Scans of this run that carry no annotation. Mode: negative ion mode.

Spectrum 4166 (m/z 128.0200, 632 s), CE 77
strong (>30%): 82.030
medium (5-30%): 84.045

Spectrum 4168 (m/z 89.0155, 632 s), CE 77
strong (>30%): 87.008 71.014
medium (5-30%): 56.945

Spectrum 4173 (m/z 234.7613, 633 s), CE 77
strong (>30%): 136.863 134.865
medium (5-30%): 132.868 79.957

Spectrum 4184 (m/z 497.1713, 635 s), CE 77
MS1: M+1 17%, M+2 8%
strong (>30%): 237.091 79.957
medium (5-30%): 116.934 114.936
weak (<5%): 238.093

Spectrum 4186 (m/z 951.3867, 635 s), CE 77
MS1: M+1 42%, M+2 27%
strong (>30%): 237.091 79.957
medium (5-30%): 238.094

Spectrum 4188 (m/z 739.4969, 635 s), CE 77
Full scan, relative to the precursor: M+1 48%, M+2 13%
strong (>30%): 677.495 451.325 426.479 387.240 225.162 198.834 91.088 83.050 81.034 79.901

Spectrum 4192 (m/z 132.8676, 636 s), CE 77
strong (>30%): 132.868
weak (<5%): 92.069

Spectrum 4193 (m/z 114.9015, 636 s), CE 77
strong (>30%): 114.901
weak (<5%): 97.931 96.927 71.014 58.028

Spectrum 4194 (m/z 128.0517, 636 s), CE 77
strong (>30%): 82.030
medium (5-30%): 84.045

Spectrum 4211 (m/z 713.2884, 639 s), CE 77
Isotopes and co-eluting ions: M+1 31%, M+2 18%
strong (>30%): 237.091 79.957
medium (5-30%): 238.094

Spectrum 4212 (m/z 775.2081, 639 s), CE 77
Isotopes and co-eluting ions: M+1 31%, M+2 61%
strong (>30%): 237.091 79.957
medium (5-30%): 92.070

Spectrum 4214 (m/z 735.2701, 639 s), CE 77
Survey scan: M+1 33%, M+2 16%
strong (>30%): 237.091 79.957
medium (5-30%): 238.094 92.069
weak (<5%): 80.965

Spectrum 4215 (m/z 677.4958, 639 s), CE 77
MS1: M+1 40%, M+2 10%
strong (>30%): 659.522 547.506 398.315 396.433 81.034

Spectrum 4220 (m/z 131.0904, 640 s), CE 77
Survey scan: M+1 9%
strong (>30%): 131.091
medium (5-30%): 62.045

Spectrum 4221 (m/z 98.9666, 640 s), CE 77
strong (>30%): 60.993
medium (5-30%): 92.066 80.923

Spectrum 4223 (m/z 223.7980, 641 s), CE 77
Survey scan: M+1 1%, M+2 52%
strong (>30%): 125.900 123.902
medium (5-30%): 223.798

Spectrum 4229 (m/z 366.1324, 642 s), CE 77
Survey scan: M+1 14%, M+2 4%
strong (>30%): 237.091 79.957
medium (5-30%): 238.094

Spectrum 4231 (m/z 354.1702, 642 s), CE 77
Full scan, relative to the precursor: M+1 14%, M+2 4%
strong (>30%): 237.091 79.957
medium (5-30%): 238.094

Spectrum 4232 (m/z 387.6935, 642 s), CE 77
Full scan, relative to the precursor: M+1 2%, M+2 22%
strong (>30%): 237.091 116.934 114.936 79.957
medium (5-30%): 216.830 207.866 205.867 128.035 125.899 92.070

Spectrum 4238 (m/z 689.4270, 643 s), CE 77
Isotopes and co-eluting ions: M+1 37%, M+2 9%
strong (>30%): 237.091 79.957
medium (5-30%): 238.094

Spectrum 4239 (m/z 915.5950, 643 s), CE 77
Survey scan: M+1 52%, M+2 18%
strong (>30%): 237.091 79.957
medium (5-30%): 238.094 92.069
weak (<5%): 106.981 80.965

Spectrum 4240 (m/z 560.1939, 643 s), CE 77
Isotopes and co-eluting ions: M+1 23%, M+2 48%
strong (>30%): 237.091 79.957
medium (5-30%): 238.093 92.066

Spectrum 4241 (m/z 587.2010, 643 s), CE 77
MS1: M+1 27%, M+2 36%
strong (>30%): 134.865 92.070
medium (5-30%): 534.356 282.024 254.267 132.868 92.064

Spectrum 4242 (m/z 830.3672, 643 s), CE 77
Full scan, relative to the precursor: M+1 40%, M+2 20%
strong (>30%): 237.091 79.957
medium (5-30%): 238.095

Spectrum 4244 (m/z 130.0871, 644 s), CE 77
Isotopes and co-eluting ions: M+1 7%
strong (>30%): 130.087
weak (<5%): 92.069 66.072

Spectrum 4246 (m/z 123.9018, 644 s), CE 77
strong (>30%): 123.902
weak (<5%): 97.109 65.958

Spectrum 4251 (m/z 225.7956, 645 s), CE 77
strong (>30%): 125.899
medium (5-30%): 225.795 181.944 128.035 127.897 123.902 98.907

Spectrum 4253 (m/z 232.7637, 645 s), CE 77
strong (>30%): 134.865 132.868

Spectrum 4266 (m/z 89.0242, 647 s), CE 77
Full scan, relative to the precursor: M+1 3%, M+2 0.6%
strong (>30%): 89.024
weak (<5%): 87.009 81.751 71.014 61.703

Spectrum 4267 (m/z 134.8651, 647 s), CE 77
strong (>30%): 134.865

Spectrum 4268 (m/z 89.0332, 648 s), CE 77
strong (>30%): 87.009 71.014

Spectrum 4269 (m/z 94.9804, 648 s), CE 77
strong (>30%): 94.980 76.970
medium (5-30%): 77.969 75.962

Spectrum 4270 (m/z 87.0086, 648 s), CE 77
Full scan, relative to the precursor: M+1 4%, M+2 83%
strong (>30%): 87.008
medium (5-30%): 60.313

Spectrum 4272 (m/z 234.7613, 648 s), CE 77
strong (>30%): 136.863 134.865
medium (5-30%): 132.868

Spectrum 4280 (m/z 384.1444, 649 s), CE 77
strong (>30%): 237.091 116.934 114.936 79.957
medium (5-30%): 238.094 214.832 205.867 203.869 125.900 123.902

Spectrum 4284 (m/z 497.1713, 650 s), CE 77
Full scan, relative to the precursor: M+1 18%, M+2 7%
strong (>30%): 237.091 79.957
medium (5-30%): 238.094
weak (<5%): 80.965

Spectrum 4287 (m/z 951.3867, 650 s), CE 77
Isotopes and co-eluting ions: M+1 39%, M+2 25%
strong (>30%): 237.091 79.957
medium (5-30%): 238.094 92.067

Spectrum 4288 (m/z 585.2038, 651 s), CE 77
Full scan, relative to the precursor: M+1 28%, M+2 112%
strong (>30%): 132.868
medium (5-30%): 134.865 92.071 92.065
weak (<5%): 87.083

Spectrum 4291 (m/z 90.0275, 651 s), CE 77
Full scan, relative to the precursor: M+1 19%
strong (>30%): 90.028 71.014
medium (5-30%): 85.805 78.544 52.630

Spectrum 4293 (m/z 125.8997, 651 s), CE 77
strong (>30%): 125.900
weak (<5%): 116.891 82.030

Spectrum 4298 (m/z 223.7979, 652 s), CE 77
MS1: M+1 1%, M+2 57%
strong (>30%): 125.899 123.902
medium (5-30%): 223.797 83.050
weak (<5%): 134.865

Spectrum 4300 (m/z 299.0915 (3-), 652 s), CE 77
strong (>30%): 237.091 79.957
medium (5-30%): 238.094 216.830 116.934

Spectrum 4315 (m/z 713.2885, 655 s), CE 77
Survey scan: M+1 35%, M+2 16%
strong (>30%): 237.091 79.957
medium (5-30%): 238.091 92.065
weak (<5%): 391.936 245.134 156.886

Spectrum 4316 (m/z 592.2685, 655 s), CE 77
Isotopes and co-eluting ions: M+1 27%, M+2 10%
strong (>30%): 237.091 92.069 79.957
medium (5-30%): 308.075 202.053 138.859
weak (<5%): 222.901 173.988 82.876

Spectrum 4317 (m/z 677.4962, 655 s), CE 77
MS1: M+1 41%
strong (>30%): 92.067
medium (5-30%): 656.135 296.928 281.257 239.201 228.887 106.946 81.034 79.957 54.901

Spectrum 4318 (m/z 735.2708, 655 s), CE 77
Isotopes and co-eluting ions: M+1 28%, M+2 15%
strong (>30%): 237.091 79.957
weak (<5%): 380.830

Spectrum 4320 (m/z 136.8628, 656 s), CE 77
strong (>30%): 136.863
weak (<5%): 96.936 93.045 93.034 56.924

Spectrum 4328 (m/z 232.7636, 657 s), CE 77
strong (>30%): 134.865 132.868

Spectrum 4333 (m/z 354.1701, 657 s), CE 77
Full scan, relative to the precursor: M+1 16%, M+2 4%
strong (>30%): 237.091 92.067 79.957
medium (5-30%): 225.977 170.906 74.025 66.009 62.930

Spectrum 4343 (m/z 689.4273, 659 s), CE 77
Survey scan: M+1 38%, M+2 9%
strong (>30%): 237.091 79.957
medium (5-30%): 238.094

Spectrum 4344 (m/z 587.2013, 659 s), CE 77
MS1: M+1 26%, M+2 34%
strong (>30%): 134.865
medium (5-30%): 132.868 92.065

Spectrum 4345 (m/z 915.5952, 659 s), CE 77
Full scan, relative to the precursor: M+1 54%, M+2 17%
strong (>30%): 237.091 79.957
medium (5-30%): 238.094
weak (<5%): 106.981

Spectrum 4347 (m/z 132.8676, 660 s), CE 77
strong (>30%): 132.868
weak (<5%): 92.066

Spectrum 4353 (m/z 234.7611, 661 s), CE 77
strong (>30%): 136.863 134.865
medium (5-30%): 132.868
weak (<5%): 92.066

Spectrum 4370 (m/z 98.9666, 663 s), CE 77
strong (>30%): 80.923 60.993
medium (5-30%): 85.010

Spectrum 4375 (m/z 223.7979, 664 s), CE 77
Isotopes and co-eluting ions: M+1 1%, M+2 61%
strong (>30%): 125.900 123.902
medium (5-30%): 223.798 83.050
weak (<5%): 81.034

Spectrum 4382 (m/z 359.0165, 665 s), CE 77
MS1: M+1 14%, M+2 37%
strong (>30%): 156.921
medium (5-30%): 292.311 148.044 94.920 92.070 79.957 74.025 56.976

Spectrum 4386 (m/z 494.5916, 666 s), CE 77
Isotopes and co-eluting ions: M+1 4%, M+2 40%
strong (>30%): 237.091 116.934 114.936 92.067 79.957
medium (5-30%): 350.004 338.776 305.264 275.820 214.831

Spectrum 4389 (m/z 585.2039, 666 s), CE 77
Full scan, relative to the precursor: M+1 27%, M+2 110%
strong (>30%): 132.868
medium (5-30%): 134.865 92.070

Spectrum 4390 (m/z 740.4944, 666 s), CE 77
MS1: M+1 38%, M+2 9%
strong (>30%): 61.988
medium (5-30%): 92.069
weak (<5%): 81.034

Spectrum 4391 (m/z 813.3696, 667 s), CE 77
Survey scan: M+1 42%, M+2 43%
strong (>30%): 134.865
medium (5-30%): 132.867 92.069

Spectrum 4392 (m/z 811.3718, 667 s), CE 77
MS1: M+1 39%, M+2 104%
strong (>30%): 132.868
medium (5-30%): 134.865 92.066

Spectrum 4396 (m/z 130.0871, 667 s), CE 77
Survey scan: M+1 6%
strong (>30%): 130.087
medium (5-30%): 59.025
weak (<5%): 78.232 72.546

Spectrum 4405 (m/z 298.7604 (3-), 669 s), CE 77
strong (>30%): 237.091 216.830 116.934 114.936 79.957
medium (5-30%): 218.827 198.865 196.867 127.897 125.899

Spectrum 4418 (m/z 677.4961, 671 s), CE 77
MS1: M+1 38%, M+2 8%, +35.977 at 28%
strong (>30%): 92.069 81.035
medium (5-30%): 659.477 473.688 384.458 371.991

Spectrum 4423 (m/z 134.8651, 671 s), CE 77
strong (>30%): 134.865
weak (<5%): 134.886

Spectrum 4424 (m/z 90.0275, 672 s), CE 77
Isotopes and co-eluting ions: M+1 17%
strong (>30%): 90.028 71.082 71.014

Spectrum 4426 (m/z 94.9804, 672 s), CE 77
strong (>30%): 94.980 76.970
medium (5-30%): 77.969 75.962

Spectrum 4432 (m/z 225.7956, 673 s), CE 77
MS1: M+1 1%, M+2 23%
strong (>30%): 125.900
medium (5-30%): 225.795 127.897 123.902 83.050
weak (<5%): 81.034

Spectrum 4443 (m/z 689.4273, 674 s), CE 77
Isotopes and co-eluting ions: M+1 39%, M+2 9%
strong (>30%): 237.091 79.957
medium (5-30%): 92.070
weak (<5%): 238.092

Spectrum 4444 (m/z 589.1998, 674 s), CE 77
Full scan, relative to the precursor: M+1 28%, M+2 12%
strong (>30%): 136.862 134.865
weak (<5%): 462.899 264.577 258.408 198.457 68.359

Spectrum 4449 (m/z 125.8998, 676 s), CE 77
strong (>30%): 125.900
medium (5-30%): 82.030
weak (<5%): 61.071

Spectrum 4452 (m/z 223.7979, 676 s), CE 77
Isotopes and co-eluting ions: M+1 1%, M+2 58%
strong (>30%): 125.900 123.902
medium (5-30%): 223.798 83.050

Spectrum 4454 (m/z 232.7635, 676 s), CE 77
strong (>30%): 134.865 132.868

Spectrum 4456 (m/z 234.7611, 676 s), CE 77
strong (>30%): 136.863 134.865
medium (5-30%): 132.868

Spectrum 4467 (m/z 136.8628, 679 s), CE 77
strong (>30%): 136.863
weak (<5%): 93.046 93.034

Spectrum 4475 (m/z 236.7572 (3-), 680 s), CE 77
strong (>30%): 136.863 134.865 79.957
medium (5-30%): 236.758 138.860

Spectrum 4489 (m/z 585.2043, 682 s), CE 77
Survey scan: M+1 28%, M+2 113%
strong (>30%): 132.868
medium (5-30%): 92.070 92.063
weak (<5%): 134.865

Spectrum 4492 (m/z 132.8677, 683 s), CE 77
strong (>30%): 132.868
weak (<5%): 123.855

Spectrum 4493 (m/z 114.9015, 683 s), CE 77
strong (>30%): 114.901
weak (<5%): 102.876 97.931 97.899 96.927 92.065 74.025 71.014

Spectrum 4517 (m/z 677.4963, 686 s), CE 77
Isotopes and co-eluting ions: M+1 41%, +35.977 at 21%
strong (>30%): 586.398 527.968 418.332 234.986 142.875 136.834 77.023

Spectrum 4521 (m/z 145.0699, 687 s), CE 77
strong (>30%): 101.061
medium (5-30%): 102.064

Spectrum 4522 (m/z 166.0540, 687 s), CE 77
strong (>30%): 79.957
medium (5-30%): 166.054

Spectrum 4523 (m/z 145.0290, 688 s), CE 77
strong (>30%): 101.061
medium (5-30%): 102.064

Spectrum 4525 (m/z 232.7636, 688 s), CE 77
strong (>30%): 134.865 132.868

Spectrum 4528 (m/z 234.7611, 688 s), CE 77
strong (>30%): 136.863 134.865
medium (5-30%): 132.868

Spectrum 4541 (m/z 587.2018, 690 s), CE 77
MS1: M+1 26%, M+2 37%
strong (>30%): 134.865
medium (5-30%): 188.023 185.868 132.867 72.934
weak (<5%): 52.927

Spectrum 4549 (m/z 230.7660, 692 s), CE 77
strong (>30%): 132.868

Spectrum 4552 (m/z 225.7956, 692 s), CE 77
strong (>30%): 125.900
medium (5-30%): 225.796 127.897 123.902 83.050

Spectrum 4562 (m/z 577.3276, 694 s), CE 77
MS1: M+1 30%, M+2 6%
strong (>30%): 124.991 79.957
medium (5-30%): 94.981
weak (<5%): 500.305 196.093 66.051

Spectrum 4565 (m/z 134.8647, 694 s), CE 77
strong (>30%): 134.865
weak (<5%): 92.070

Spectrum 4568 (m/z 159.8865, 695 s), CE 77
strong (>30%): 61.988
medium (5-30%): 159.887

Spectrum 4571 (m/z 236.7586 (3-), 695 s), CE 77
strong (>30%): 136.863 134.865
medium (5-30%): 138.860 79.957
weak (<5%): 236.759

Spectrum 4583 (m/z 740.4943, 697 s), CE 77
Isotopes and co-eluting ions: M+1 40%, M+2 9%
strong (>30%): 61.988
medium (5-30%): 81.034

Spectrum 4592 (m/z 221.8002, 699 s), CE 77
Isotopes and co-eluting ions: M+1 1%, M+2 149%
strong (>30%): 123.902
medium (5-30%): 61.988

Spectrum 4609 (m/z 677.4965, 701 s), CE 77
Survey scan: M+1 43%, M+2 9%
strong (>30%): 546.061 269.195 244.039 179.984 142.166 114.016 81.034 61.988

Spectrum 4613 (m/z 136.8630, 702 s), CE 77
strong (>30%): 136.863
weak (<5%): 96.935 93.034 92.069

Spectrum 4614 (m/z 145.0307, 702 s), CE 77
strong (>30%): 101.060
medium (5-30%): 102.064

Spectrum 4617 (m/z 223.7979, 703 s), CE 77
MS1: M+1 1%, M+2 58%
strong (>30%): 125.899 123.902 61.988
medium (5-30%): 223.797

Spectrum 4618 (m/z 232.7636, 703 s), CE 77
strong (>30%): 134.865 132.868

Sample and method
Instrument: Thermo Q Exactive Orbitrap
Study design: Ovarian cancer cell lines OVCAR-5 and CaOV3 and their carboplatin-resistant derivatives were compared by untargeted metabolomics to find features of chemoresistance. Media-only controls, extraction blanks and pooled QCs were also run.
Preparation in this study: Cells quenched with liquid nitrogen, extracted with ice-cold methanol by freeze/thaw cycles, dried and resuspended. ZIC-pHILIC HILIC on Dionex 3000 with Q Exactive Orbitrap, positive/negative polarity switching, full scan.
Method: MS/MS negative mode
Run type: pooled QC
Sample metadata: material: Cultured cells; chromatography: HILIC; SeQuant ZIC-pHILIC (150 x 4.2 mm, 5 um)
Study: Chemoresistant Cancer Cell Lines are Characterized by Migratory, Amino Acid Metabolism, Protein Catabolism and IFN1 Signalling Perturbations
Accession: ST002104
